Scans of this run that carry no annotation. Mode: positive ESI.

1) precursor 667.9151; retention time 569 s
#M/Z|abundance (%)
186.1492|18
214.1442|24
253.1541|44
258.2794|35
271.1646|18
342.2386|41
370.2336|100
371.2365|18
483.3178|41
561.3503|33

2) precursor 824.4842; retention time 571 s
#M/Z|abundance (%)
120.0798|14
253.1546|17
308.1967|15
328.2229|15
407.2650|19
425.2754|100
426.2783|23
637.3694|20
655.3796|13
824.4864|22

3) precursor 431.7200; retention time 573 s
#M/Z|abundance (%)
133.0602|3
326.1477|3
334.6501|3
359.1870|14
359.6880|6
360.1905|3
382.1893|22
382.6915|15
383.1916|5
431.7233|100

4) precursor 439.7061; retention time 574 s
#M/Z|abundance (%)
142.1216|32
263.1060|30
358.1659|30
367.1724|100
367.6745|48
368.1735|91
368.6753|38
369.1722|42
377.1775|67
437.1930|47

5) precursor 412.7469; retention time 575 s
#M/Z|abundance (%)
119.0847|100
120.0809|33
135.0807|9
142.1223|32
170.1175|13
183.1487|13
253.1535|9
328.2239|7
409.1836|20
410.1867|10

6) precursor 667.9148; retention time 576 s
#M/Z|abundance (%)
214.1441|18
267.1700|84
285.1807|46
356.2542|26
384.2488|100
385.2520|21
497.3327|41
561.3504|26
561.8512|17
667.9179|18

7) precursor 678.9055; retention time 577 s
#M/Z|abundance (%)
196.1331|15
214.1437|22
267.1701|64
285.1805|37
356.2547|22
384.2491|62
497.3341|28
572.3411|34
572.8425|15
678.9078|100

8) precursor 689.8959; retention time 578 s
#M/Z|abundance (%)
267.1700|3
384.2498|3
650.8349|2
655.8743|2
679.4078|3
686.8920|78
687.3945|53
687.8940|23
688.3944|8
689.9002|100

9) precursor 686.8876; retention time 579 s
#M/Z|abundance (%)
143.1175|3
285.1829|3
384.2473|5
665.3776|4
665.4192|3
668.3876|4
677.8826|3
679.4116|3
683.9009|3
686.8933|100

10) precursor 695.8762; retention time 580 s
#M/Z|abundance (%)
187.1088|61
192.0065|21
196.1325|35
214.1439|20
258.1446|17
267.1706|49
384.2543|17
560.3768|100
561.3793|35
695.8806|71

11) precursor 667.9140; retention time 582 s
#M/Z|abundance (%)
143.1171|17
196.1330|18
267.1703|93
285.1809|45
329.1823|17
356.2545|29
384.2493|100
385.2515|20
497.3332|40
561.3509|22

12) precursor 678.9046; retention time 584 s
#M/Z|abundance (%)
143.1171|25
267.1702|80
285.1812|47
356.2545|31
384.2492|78
497.3323|27
536.8251|24
572.3410|31
572.8445|25
678.9080|100

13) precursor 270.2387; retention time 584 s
#M/Z|abundance (%)
95.0842|32
109.1003|20
109.1157|6
197.1281|7
210.2229|24
225.0687|7
254.2830|100
255.2845|17
266.2831|12
267.2861|7

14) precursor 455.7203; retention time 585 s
#M/Z|abundance (%)
340.1498|10
350.1481|12
358.6548|10
374.1803|9
383.1866|43
383.6865|19
384.1865|7
406.1873|38
406.6920|14
455.7237|100

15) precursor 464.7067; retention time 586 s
#M/Z|abundance (%)
190.1219|36
273.1073|33
287.1036|39
382.1676|36
391.1718|100
391.6749|58
392.1743|76
392.6726|39
393.1707|32
401.1788|34

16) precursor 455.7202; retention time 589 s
#M/Z|abundance (%)
340.1499|3
350.1473|3
374.6800|2
383.1846|10
383.6883|5
406.1899|23
406.6920|10
407.1877|3
448.7314|2
455.7231|100

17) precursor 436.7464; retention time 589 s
#M/Z|abundance (%)
120.0797|48
183.1493|9
190.1224|100
191.1263|13
211.1436|12
218.1170|30
301.1549|23
308.1978|6
328.2233|21
425.2739|13

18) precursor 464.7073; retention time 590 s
#M/Z|abundance (%)
190.1223|27
391.1739|74
391.6758|34
392.1724|80
392.6740|29
393.1721|21
393.6728|12
401.1782|39
401.6798|13
464.7107|100

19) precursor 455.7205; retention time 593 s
#M/Z|abundance (%)
311.2573|10
312.2662|2
340.1488|2
350.1497|3
383.1868|14
383.6873|6
406.1889|23
406.6909|12
407.1888|3
455.7238|100

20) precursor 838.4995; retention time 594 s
#M/Z|abundance (%)
120.0798|16
211.1441|11
267.1703|18
308.1966|15
328.2226|16
407.2652|17
425.2753|100
426.2787|22
637.3697|17
838.5020|14

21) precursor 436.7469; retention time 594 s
#M/Z|abundance (%)
120.0795|41
190.1224|100
191.1261|15
218.1173|35
301.1543|22
328.2228|20
366.1927|14
389.1972|26
389.6994|12
425.2763|11

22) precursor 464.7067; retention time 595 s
#M/Z|abundance (%)
190.1213|35
288.1000|39
391.1726|100
391.6777|31
392.1750|69
392.6754|50
393.1698|51
401.1764|37
431.7349|38
450.7156|36

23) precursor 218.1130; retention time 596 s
#M/Z|abundance (%)
95.0602|16
102.9698|18
122.0262|20
135.9592|18
150.1275|16
190.0801|24
191.0840|100
192.0894|17
203.0835|17
215.1635|21

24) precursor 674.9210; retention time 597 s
#M/Z|abundance (%)
143.1174|21
196.1340|47
201.1227|16
214.1439|22
267.1705|100
285.1809|35
356.2552|22
384.2491|49
385.2517|13
398.2634|12

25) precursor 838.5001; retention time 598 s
#M/Z|abundance (%)
120.0798|12
267.1700|14
308.1967|12
328.2229|12
407.2652|19
425.2754|100
426.2789|22
637.3698|19
655.3802|14
838.5026|22

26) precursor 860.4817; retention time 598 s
#M/Z|abundance (%)
408.2251|1
425.2751|2
438.7328|3
439.2328|1
447.2575|2
594.3282|1
761.4178|7
762.4202|2
857.9804|1
860.4835|100

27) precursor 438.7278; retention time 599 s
#M/Z|abundance (%)
120.0800|6
190.1231|13
299.2578|21
332.6545|13
366.1940|11
366.6958|5
389.1979|24
389.3394|5
389.7000|6
438.7317|100

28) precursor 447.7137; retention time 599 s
#M/Z|abundance (%)
133.0605|45
374.1805|71
374.6779|18
375.1820|100
375.6833|27
376.1810|39
376.6823|24
384.1866|20
433.7194|27
447.7193|93

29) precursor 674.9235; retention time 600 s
#M/Z|abundance (%)
267.1704|100
285.1811|44
343.1971|17
356.2539|24
384.2491|89
398.2640|25
497.3339|38
568.3569|32
568.8604|24
674.9266|18

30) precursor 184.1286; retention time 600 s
#M/Z|abundance (%)
97.9663|35
97.9906|20
98.9595|22
112.9492|29
115.0532|20
118.9403|29
118.9670|19
120.9660|17
126.9665|100
127.9756|21

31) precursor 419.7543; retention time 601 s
#M/Z|abundance (%)
120.0795|77
121.0814|21
126.0881|28
144.0803|36
149.0236|100
156.1373|48
172.1079|28
183.1502|35
211.1419|46
213.1076|22

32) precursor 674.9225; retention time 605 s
#M/Z|abundance (%)
122.0811|28
143.1166|24
267.1701|100
285.1812|57
356.2547|24
384.2487|76
385.2525|20
497.3324|33
568.3553|20
674.9280|21

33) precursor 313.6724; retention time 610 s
#M/Z|abundance (%)
135.0947|23
136.0989|100
136.9712|23
149.1049|49
244.1279|38
267.1440|24
287.1809|42
295.6828|92
304.6885|75
305.1878|26

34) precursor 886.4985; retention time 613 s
#M/Z|abundance (%)
120.0799|28
301.1551|23
308.1961|28
315.1699|21
328.2233|20
421.2809|20
425.2754|100
439.2911|96
440.2951|24
886.5017|29

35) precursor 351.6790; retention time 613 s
#M/Z|abundance (%)
196.0860|14
239.1419|12
303.6702|29
304.1696|12
312.6761|75
313.1775|32
321.6813|100
322.1791|21
330.6853|39
331.1867|24

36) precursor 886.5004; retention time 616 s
#M/Z|abundance (%)
120.0805|21
172.1121|19
301.1549|20
308.1966|21
421.2804|20
425.2751|93
426.2789|21
439.2919|100
440.2946|25
886.5013|40

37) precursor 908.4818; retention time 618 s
#M/Z|abundance (%)
175.0338|3
306.2404|2
461.2710|3
608.3776|4
609.3759|3
644.2368|2
677.3621|2
809.4135|6
810.4268|3
908.4818|100

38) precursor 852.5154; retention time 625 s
#M/Z|abundance (%)
120.0795|12
281.1859|16
308.1971|15
328.2231|15
407.2665|19
425.2749|100
426.2780|26
637.3683|20
655.3798|15
852.5187|20

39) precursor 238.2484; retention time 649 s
#M/Z|abundance (%)
95.0843|100
105.0685|12
109.0999|37
110.1058|10
116.9832|13
127.9860|11
139.9982|9
155.9878|10
220.0859|9
238.2517|91

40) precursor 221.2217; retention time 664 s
#M/Z|abundance (%)
102.9141|36
118.9939|24
126.9673|33
127.9781|26
152.9684|29
163.9533|30
191.0856|100
192.0894|54
207.0310|28
209.0120|26

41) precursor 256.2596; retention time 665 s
#M/Z|abundance (%)
101.9491|25
101.9686|11
105.9454|11
117.9579|16
130.0618|11
130.9993|10
156.0828|13
167.0734|100
172.1074|11
210.0299|15

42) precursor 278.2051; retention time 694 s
#M/Z|abundance (%)
115.0530|11
142.0382|14
191.0857|46
192.0928|99
202.0789|15
203.0862|29
204.0919|15
205.1009|24
220.0879|100
221.0902|21

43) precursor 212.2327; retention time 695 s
#M/Z|abundance (%)
98.0585|100
100.0775|18
114.0898|45
128.9618|29
138.1274|42
152.9425|20
153.9081|17
154.0729|36
170.9153|29
183.1520|24

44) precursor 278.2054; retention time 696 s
#M/Z|abundance (%)
105.0322|8
191.0848|71
192.0938|74
193.0964|12
202.0786|14
203.0849|30
204.0911|16
205.1008|14
220.0880|100
221.0896|17

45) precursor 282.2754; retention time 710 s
#M/Z|abundance (%)
95.0836|18
191.0854|45
192.0922|79
193.0963|22
203.0852|26
204.0919|16
205.1009|24
220.0883|100
221.0924|18
240.2681|22

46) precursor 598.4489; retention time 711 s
#M/Z|abundance (%)
115.0859|8
159.0764|44
176.1030|32
230.1134|100
231.1167|10
247.1405|41
248.1440|5
322.2714|9
324.3251|11
352.3204|26

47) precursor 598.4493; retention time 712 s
#M/Z|abundance (%)
115.0850|10
159.0766|41
176.1028|35
230.1133|100
231.1167|10
247.1404|44
248.1420|7
322.2711|12
324.3260|13
352.3207|33

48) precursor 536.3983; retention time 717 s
#M/Z|abundance (%)
102.0667|15
175.0336|25
179.0340|17
208.0945|48
252.2801|20
253.1537|17
348.2821|16
355.3266|15
533.3494|16
536.4019|100

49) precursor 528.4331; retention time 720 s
#M/Z|abundance (%)
154.0842|21
175.0340|19
226.2527|91
227.2546|24
244.2627|76
267.1708|29
339.3362|31
357.3470|100
358.3495|23
514.1462|22

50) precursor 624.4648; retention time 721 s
#M/Z|abundance (%)
113.0704|7
115.0853|8
159.0762|44
176.1025|35
230.1135|100
231.1160|14
247.1396|49
322.2722|8
350.3415|14
378.3361|23

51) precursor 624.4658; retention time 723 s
#M/Z|abundance (%)
113.0696|9
115.0858|8
159.0762|41
176.1027|41
230.1135|100
231.1163|13
247.1398|58
350.3413|15
378.3356|28
379.3400|8

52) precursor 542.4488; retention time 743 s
#M/Z|abundance (%)
154.0871|9
240.2684|73
241.2733|9
258.2793|100
259.2814|17
267.1710|29
353.3530|8
371.3630|50
372.3659|15
524.4440|8

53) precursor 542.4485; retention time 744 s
#M/Z|abundance (%)
154.0856|12
172.0977|9
240.2685|80
241.2706|12
258.2793|100
259.2837|18
267.1705|26
353.3532|9
371.3637|65
372.3656|17

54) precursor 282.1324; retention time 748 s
#M/Z|abundance (%)
192.0930|22
207.0912|39
208.0987|21
214.0989|36
215.1072|37
220.0878|25
222.1153|79
229.1237|25
231.1205|24
252.1258|100

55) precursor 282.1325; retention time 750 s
#M/Z|abundance (%)
215.1072|7
220.0885|6
222.1149|28
223.1208|5
229.1229|15
231.1210|11
241.1230|14
243.1208|12
252.1257|100
253.1295|7

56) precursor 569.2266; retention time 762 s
#M/Z|abundance (%)
131.0695|3
158.9630|3
175.0340|6
266.2884|5
284.2924|5
290.7291|3
324.7982|3
541.7539|2
565.4408|3
569.2295|100

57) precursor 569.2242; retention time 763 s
#M/Z|abundance (%)
133.0866|2
158.9638|2
175.0322|3
266.2815|2
284.2948|3
397.3776|3
443.9129|2
547.4820|2
567.3687|2
569.2291|100

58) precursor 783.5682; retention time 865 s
#M/Z|abundance (%)
281.1715|1
301.1407|5
393.2966|100
394.3002|22
395.3030|3
413.2654|54
414.2687|12
415.2720|2

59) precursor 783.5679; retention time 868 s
#M/Z|abundance (%)
301.1407|4
393.2970|100
394.3004|22
395.3038|3
413.2656|55
414.2693|13
415.2719|1

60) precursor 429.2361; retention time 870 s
#M/Z|abundance (%)
158.9638|100
161.0198|7
164.9837|24
179.0007|41
226.9519|61
247.0618|18
425.2176|8
427.2488|20
427.3136|10
427.3457|7

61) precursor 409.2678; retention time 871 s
#M/Z|abundance (%)
135.0018|18
149.0213|7
171.0047|14
175.0331|13
184.8884|9
189.0154|35
301.1403|100
301.1904|7
302.1465|8
406.2515|11

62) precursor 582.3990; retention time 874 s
#M/Z|abundance (%)
173.1531|2
175.0339|14
184.8880|2
214.1528|1
226.9501|4
242.9243|2
243.9417|2
252.8762|1
311.0079|5
582.4024|100

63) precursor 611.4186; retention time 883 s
#M/Z|abundance (%)
115.1093|1
135.0004|1
175.0328|4
184.8881|1
226.9528|2
252.8729|1
270.9774|1
320.8565|1
609.4963|1
611.4235|100

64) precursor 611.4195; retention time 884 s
#M/Z|abundance (%)
115.1116|1
173.1542|1
226.9502|1
243.1742|1
311.0051|1
467.3784|1
607.5236|1
608.9484|1
609.4439|1
611.4235|100

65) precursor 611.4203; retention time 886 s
#M/Z|abundance (%)
115.1111|1
135.0004|1
173.1552|1
175.0334|1
214.1539|1
609.4431|1
611.4241|100

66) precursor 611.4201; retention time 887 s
#M/Z|abundance (%)
115.1115|1
173.1540|1
175.0330|1
214.1540|1
226.9511|1
243.1770|1
467.3724|1
609.4476|1
611.4238|100

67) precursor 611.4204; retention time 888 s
#M/Z|abundance (%)
115.1108|2
117.0910|1
135.0012|1
173.1539|1
175.0335|1
185.1334|1
226.9534|1
418.3499|1
607.5285|1
611.4234|100

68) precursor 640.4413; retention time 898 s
#M/Z|abundance (%)
135.0024|1
158.9644|2
164.0070|1
175.0355|2
185.1353|1
226.9514|3
228.9522|1
283.2614|2
311.0111|1
640.4440|100

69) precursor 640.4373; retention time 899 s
#M/Z|abundance (%)
115.1127|1
158.9667|1
173.1543|1
185.1344|1
226.9517|2
311.0072|1
597.4017|1
637.9695|1
638.4685|1
640.4438|100

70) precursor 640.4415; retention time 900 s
#M/Z|abundance (%)
115.1103|2
173.1520|1
185.1366|1
214.1551|1
226.9508|2
252.1136|1
637.9634|1
640.4438|100

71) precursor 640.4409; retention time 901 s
#M/Z|abundance (%)
115.1104|2
173.1524|1
185.1343|1
214.1541|2
226.9505|1
311.0095|1
369.2584|1
637.9634|1
638.4662|1
640.4434|100

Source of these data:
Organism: Photorhabdus or Xenorhabdus
Instrument: impact
Preparation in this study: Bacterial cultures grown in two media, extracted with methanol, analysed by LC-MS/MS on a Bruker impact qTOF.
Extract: methanol
Method: Bruker impact qTOF LC-MS/MS
Material: bacterial culture extract
Title: PhotoXeno Thai screen
